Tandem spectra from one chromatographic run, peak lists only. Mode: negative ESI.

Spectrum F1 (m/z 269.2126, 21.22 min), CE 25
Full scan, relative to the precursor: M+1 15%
main peaks	269.2121
other peaks	218.8269 154.9415 163.9587

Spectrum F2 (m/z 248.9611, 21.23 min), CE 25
main peaks	112.9843

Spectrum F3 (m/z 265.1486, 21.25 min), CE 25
main peaks	265.1485 97.4781 107.3156 258.1013 95.9996 139.3203

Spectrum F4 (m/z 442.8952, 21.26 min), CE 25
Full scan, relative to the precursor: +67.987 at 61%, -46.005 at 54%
main peaks	97.4792 102.9551 308.7462 383.6067 88.1738 108.9583 79.5247 76.1795 91.3211

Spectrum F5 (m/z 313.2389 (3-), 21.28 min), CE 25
main peaks	75.0066 575.2375 575.3284 313.2382 244.8971 114.9352 248.9726 176.9105 279.0058 681.0272 185.6424 204.7692 77.7089 166.8031

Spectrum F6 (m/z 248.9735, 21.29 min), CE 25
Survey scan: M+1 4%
main peaks	248.9731
other peaks	112.9844

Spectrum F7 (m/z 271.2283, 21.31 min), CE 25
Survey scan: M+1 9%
main peaks	271.2273 203.2487 131.1750 103.1181

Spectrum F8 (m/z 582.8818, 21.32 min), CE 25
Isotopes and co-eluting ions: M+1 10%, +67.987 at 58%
main peaks	242.9435 174.9556 97.4784 179.3393 140.6842 377.1629 115.4361

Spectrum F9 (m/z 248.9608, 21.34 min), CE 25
main peaks	112.9844

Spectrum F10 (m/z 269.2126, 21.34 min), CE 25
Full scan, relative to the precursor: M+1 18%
main peaks	269.2120
other peaks	176.1720 211.8906 176.1565 120.9652 99.0731 170.2028 83.8953 120.9765

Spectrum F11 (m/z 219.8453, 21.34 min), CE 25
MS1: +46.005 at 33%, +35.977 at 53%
main peaks	219.8450 161.8564
other peaks	129.8666 80.0193 118.1440

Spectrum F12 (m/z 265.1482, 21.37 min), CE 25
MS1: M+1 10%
main peaks	265.1465 97.4772 80.8878 104.7644 195.4878

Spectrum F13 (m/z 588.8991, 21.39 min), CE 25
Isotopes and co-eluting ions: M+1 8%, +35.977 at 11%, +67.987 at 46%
main peaks	112.9841 248.9603 189.0284 373.1391 534.5356 254.1321 173.1076 145.8732

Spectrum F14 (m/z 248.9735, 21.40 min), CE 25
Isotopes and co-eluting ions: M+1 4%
main peaks	248.9731
other peaks	112.9843

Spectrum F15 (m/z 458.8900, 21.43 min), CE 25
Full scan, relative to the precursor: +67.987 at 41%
main peaks	254.9251 97.4761 306.7603 141.4892 142.2653 97.4813 150.1156 100.3992 101.5010

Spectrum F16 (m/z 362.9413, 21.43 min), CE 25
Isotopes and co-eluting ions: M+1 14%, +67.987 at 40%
main peaks	158.9774 97.4777 253.0663 178.8859 78.1348 80.3879

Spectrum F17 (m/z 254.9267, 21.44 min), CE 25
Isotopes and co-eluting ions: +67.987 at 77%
main peaks	186.9398 78.9571
other peaks	147.9252

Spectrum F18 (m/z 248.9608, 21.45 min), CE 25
main peaks	112.9844

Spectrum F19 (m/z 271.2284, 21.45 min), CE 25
main peaks	271.2282 143.0863 86.1009

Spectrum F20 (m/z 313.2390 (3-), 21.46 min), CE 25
main peaks	75.0065 244.8967 313.2385 248.9732 114.9347 176.9095 337.7011 97.4787 284.9309 351.1118 417.0115 75.0104

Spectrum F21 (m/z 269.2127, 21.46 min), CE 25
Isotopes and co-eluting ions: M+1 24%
main peaks	269.2125 82.0580
other peaks	90.0136

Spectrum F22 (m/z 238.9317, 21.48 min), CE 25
main peaks	102.9555 170.8919

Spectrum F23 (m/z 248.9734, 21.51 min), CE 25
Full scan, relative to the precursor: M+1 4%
main peaks	248.9731
other peaks	112.9843

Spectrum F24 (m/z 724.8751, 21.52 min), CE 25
main peaks	575.2914 150.7294 185.8963 117.7983 352.5646 75.7290 109.8455 500.7791 345.5982 575.1725

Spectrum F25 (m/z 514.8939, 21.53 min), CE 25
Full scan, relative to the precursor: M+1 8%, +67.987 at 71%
main peaks	174.9552 242.9432 97.4774 313.0859 76.7650

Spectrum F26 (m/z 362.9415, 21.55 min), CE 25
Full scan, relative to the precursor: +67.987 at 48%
main peaks	158.9773 97.4801 79.1645 80.4112 76.5091 115.8268

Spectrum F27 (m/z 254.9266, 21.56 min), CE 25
main peaks	186.9403 78.9570
other peaks	237.9747

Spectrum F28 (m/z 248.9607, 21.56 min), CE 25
main peaks	112.9843

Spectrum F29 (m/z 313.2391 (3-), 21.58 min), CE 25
main peaks	313.2384 75.0066 244.8967 248.9733 114.9351 97.4758 97.4812 431.1431 343.1325 631.1375 108.4264 102.9551 80.1627 158.2697

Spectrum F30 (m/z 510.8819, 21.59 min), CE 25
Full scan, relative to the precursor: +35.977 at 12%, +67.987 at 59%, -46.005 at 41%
main peaks	102.9549 97.4759 97.4812 238.9324 98.0808 212.3046 79.5974

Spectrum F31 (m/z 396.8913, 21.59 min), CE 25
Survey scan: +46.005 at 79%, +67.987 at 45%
main peaks	192.9280 146.9221 214.5967 97.4797 221.8912 390.5049 115.5646

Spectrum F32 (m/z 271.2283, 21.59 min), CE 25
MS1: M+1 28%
main peaks	271.2275 142.1421 253.1462

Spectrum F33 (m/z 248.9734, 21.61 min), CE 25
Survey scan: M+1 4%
main peaks	248.9732
other peaks	112.9844

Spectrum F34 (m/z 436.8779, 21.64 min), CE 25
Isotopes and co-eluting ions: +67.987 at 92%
main peaks	164.9268 288.1573 428.3474 135.0717 149.1710 119.8947

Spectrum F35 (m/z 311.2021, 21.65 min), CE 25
main peaks	174.9552 311.1979 146.9602
other peaks	121.0613 253.2350

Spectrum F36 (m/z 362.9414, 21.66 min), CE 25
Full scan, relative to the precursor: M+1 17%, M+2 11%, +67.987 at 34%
main peaks	158.9776 97.4785 95.1575 153.8489 203.8282 168.5238

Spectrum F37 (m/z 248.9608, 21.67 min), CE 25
main peaks	112.9843

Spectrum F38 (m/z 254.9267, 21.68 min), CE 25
main peaks	186.9401 78.9571
other peaks	188.1415 237.1486

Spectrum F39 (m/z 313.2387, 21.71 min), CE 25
main peaks	75.0066 313.2370 114.9348 244.8966 248.9724 141.8718 296.1262

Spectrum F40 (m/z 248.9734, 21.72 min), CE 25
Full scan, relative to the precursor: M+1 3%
main peaks	248.9731
other peaks	112.9843

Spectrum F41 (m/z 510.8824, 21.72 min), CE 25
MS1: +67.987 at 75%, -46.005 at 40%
main peaks	219.5236 102.9550 250.4688 262.5020 88.1798 116.0881

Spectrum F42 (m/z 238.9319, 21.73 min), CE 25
main peaks	102.9556 167.0280

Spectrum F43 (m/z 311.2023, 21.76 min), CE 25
main peaks	174.9553 311.1987
other peaks	146.9606 149.0963 282.8856 137.9653 215.0031 98.1103

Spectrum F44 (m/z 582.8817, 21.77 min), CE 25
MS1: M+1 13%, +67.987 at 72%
main peaks	575.2457 174.9552 242.9436 128.1538 552.3031 505.7579 75.0034

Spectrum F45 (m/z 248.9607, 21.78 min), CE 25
main peaks	112.9843

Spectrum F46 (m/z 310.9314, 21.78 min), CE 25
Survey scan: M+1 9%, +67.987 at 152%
main peaks	174.9554 97.4781
other peaks	146.9605 82.8380 116.7555

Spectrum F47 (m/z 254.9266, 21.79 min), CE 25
main peaks	186.9399
other peaks	78.9571 176.1148 112.9846 137.9393

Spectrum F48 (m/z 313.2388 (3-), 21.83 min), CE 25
main peaks	244.8967 313.2390 75.0067 575.2135 575.3032 114.9348 248.9732 820.0871 80.6091 97.4809 76.6498 131.1177 83.5828 254.5166 297.3420 667.0836 119.5318 269.0898 295.3249

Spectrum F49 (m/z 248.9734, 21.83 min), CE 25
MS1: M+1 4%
main peaks	248.9731
other peaks	112.9843

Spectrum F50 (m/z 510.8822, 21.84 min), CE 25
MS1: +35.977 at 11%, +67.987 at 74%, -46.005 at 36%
main peaks	128.9756 371.9982 185.0248 349.1409 232.9919

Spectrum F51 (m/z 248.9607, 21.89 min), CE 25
main peaks	112.9843

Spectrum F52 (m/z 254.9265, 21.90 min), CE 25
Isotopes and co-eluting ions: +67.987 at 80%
main peaks	186.9397 78.9573
other peaks	254.9263 238.9385

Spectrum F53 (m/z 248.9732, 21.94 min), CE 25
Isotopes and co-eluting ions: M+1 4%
main peaks	248.9731
other peaks	112.9842

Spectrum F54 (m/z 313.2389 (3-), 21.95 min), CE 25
main peaks	313.2372 75.0067 248.9731 97.4800 244.8986 673.2565 114.9347 161.3632 718.8795 511.7734 230.5937 269.2111 255.2315 195.8983 178.6536

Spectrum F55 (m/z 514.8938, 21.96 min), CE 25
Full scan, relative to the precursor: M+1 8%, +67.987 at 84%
main peaks	174.9552 97.4789 242.9430 194.6546 258.6885 161.5774 115.0885 92.1646 120.4808 167.6046 78.5306

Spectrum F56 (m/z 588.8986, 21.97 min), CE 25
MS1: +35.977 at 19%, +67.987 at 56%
main peaks	575.2516 112.9840 248.9608 168.1120 360.1721 511.2808 174.9541 200.1018

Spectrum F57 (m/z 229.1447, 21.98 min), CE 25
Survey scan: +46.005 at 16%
main peaks	229.1444 181.8964

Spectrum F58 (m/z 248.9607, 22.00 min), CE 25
main peaks	112.9843

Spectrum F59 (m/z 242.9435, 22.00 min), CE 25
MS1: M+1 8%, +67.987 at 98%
main peaks	174.9553 146.9603
other peaks	225.1480 209.9876 132.0465 192.9891

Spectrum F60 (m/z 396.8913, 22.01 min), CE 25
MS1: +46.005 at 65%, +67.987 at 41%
main peaks	192.9282 97.4787 146.9220 141.1689 187.6049 88.4799

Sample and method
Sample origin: Homo sapiens
MS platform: Thermo Q Exactive Orbitrap
Run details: genotype: STBD1 knockdown (shSTBD1); strain: RCC4; material: renal cancer cells; method: negative ion mode; extract: methanol-chloroform lipid extraction; medium: DMEM with 10% fetal bovine serum
Project: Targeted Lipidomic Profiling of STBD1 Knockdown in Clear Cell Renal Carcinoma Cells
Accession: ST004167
